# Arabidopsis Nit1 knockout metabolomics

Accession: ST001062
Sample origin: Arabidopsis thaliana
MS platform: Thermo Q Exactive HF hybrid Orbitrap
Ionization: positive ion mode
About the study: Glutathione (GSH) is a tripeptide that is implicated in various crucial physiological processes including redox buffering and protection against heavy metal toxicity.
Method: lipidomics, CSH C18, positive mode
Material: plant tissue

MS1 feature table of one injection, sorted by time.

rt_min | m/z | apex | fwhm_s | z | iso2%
0.43 | 145.0173 | 2.8e5 | 2 | - | -
0.43 | 161.1074 | 2.7e5 | 5 | - | -
0.44 | 125.9863 | 2.6e6 | 3 | - | -
0.44 | 344.0534 | 2.2e6 | 2 | 1 | -
0.44 | 167.0129 | 1.7e6 | 3 | - | -
0.44 | 200.0739 | 1.3e6 | 3 | - | -
0.44 | 186.0440 | 4.8e5 | 3 | - | -
0.44 | 483.1073 | 4.6e5 | 2 | - | -
0.45 | 358.1133 | 2.3e6 | 5 | 1 | -
0.45 | 207.1381 | 1.9e6 | 2 | 1 | -
0.45 | 323.0893 | 1.5e6 | 2 | - | -
0.45 | 409.1625 | 1.4e6 | 2 | 1 | -
0.45 | 259.0482 | 1.3e6 | 2 | 1 | -
0.45 | 144.1748 | 1.2e6 | 3 | - | -
0.45 | 319.1142 | 1.2e6 | 4 | - | -
0.45 | 559.2884 | 1.2e6 | 2 | - | -
0.45 | 829.2325 | 1.1e6 | 2 | 1 | -
0.45 | 146.0602 | 1.1e6 | 2 | - | -
0.45 | 576.1798 | 9.8e5 | 2 | 1 | -
0.45 | 404.2281 | 8.8e5 | 2 | - | -
0.45 | 610.2136 | 8.4e5 | 2 | - | -
0.45 | 302.1599 | 8.3e5 | 2 | - | -
0.45 | 517.2032 | 7.6e5 | 2 | 1 | -
0.45 | 145.0761 | 7.3e5 | 2 | - | -
0.45 | 191.1430 | 6.5e5 | 2 | - | -
0.45 | 432.2594 | 6.0e5 | 2 | - | -
0.45 | 371.1466 | 6.0e5 | 2 | - | -
0.45 | 389.1574 | 5.6e5 | 3 | - | -
0.45 | 160.0791 | 5.6e5 | 4 | - | -
0.45 | 371.2066 | 5.1e5 | 2 | - | -
0.45 | 387.2016 | 4.3e5 | 2 | - | -
0.45 | 404.1916 | 4.3e5 | 2 | - | -
0.45 | 406.2075 | 4.3e5 | 2 | - | -
0.45 | 535.1812 | 4.3e5 | 2 | - | -
0.45 | 323.0531 | 4.2e5 | 3 | - | -
0.45 | 316.2120 | 4.1e5 | 3 | - | -
0.45 | 191.0816 | 4.1e5 | 2 | - | -
0.45 | 323.1237 | 3.5e5 | 2 | - | -
0.45 | 538.1326 | 3.3e5 | 2 | - | -
0.45 | 439.1366 | 3.3e5 | 2 | - | -
0.45 | 432.1866 | 3.2e5 | 2 | - | -
0.45 | 203.1390 | 3.1e5 | 2 | - | -
0.45 | 501.1177 | 3.0e5 | 2 | - | -
0.45 | 387.1421 | 2.8e5 | 3 | - | -
0.45 | 143.9969 | 2.7e5 | 3 | - | -
0.46 | 464.2129 | 2.8e6 | 2 | 1 | -
0.46 | 335.1603 | 1.5e6 | 2 | - | -
0.46 | 221.0922 | 1.3e6 | 2 | - | -
0.46 | 188.1105 | 1.2e6 | 2 | - | -
0.46 | 409.1836 | 1.1e6 | 2 | 1 | -
0.46 | 172.1333 | 1.1e6 | 2 | - | -
0.46 | 239.0915 | 9.9e5 | 2 | - | -
0.46 | 504.2808 | 5.8e5 | 2 | - | -
0.46 | 225.1485 | 5.7e5 | 2 | - | -
0.46 | 543.3145 | 5.6e5 | 2 | - | -
0.46 | 813.2580 | 5.6e5 | 2 | - | -
0.46 | 209.1539 | 4.6e5 | 3 | - | -
0.46 | 351.1552 | 4.6e5 | 2 | - | -
0.46 | 133.1012 | 3.8e5 | 3 | - | -
0.46 | 182.0813 | 3.8e5 | 2 | - | -
0.46 | 561.3050 | 3.7e5 | 2 | - | -
0.46 | 209.1176 | 3.3e5 | 3 | - | -
0.46 | 170.1176 | 3.2e5 | 2 | - | -
0.46 | 189.1276 | 3.1e5 | 3 | - | -
0.46 | 137.0962 | 3.1e5 | 2 | - | -
0.46 | 323.2586 | 3.0e5 | 2 | - | -
0.46 | 192.0655 | 3.0e5 | 2 | - | -
0.46 | 183.1017 | 2.9e5 | 3 | - | -
0.46 | 350.2177 | 2.7e5 | 3 | - | -
0.46 | 615.1689 | 2.7e5 | 2 | - | -
0.46 | 235.1807 | 3.1e6 | 2 | 1 | -
0.46 | 133.0761 | 2.9e6 | 2 | - | -
0.46 | 164.0199 | 1.5e6 | 2 | - | -
0.46 | 374.0640 | 1.1e6 | 2 | - | -
0.46 | 336.1079 | 1.0e6 | 2 | - | -
0.46 | 381.1658 | 7.0e5 | 2 | - | -
0.46 | 193.1437 | 5.5e5 | 3 | - | -
0.46 | 215.9914 | 5.1e5 | 2 | - | -
0.46 | 279.0633 | 4.6e5 | 2 | - | -
0.46 | 167.1068 | 3.6e5 | 4 | - | -
0.46 | 169.1224 | 3.3e5 | 3 | - | -
0.46 | 151.1119 | 2.8e5 | 2 | - | -
0.46 | 272.1494 | 2.7e5 | 4 | - | -
0.46 | 229.1436 | 2.7e5 | 2 | - | -
0.46 | 353.1348 | 2.7e5 | 2 | - | -
0.47 | 223.0935 | 3.2e6 | 2 | - | -
0.47 | 258.1338 | 1.2e6 | 2 | - | -
0.47 | 286.1651 | 1.1e6 | 2 | - | -
0.47 | 179.0349 | 1.0e6 | 2 | - | -
0.47 | 147.0918 | 9.9e5 | 2 | - | -
0.47 | 185.1175 | 2.8e5 | 2 | - | -
0.47 | 300.1809 | 2.7e5 | 5 | - | -
0.47 | 328.1758 | 2.7e5 | 5 | - | -
0.48 | 212.0921 | 1.7e6 | 2 | - | -
0.48 | 239.1281 | 1.2e6 | 2 | - | -
0.48 | 242.1753 | 1.2e6 | 2 | 1 | -
0.48 | 236.1130 | 1.1e6 | 3 | - | -
0.48 | 203.1214 | 1.0e6 | 2 | - | -
0.48 | 256.1545 | 6.6e5 | 2 | - | -
0.48 | 212.1649 | 6.6e5 | 2 | - | -
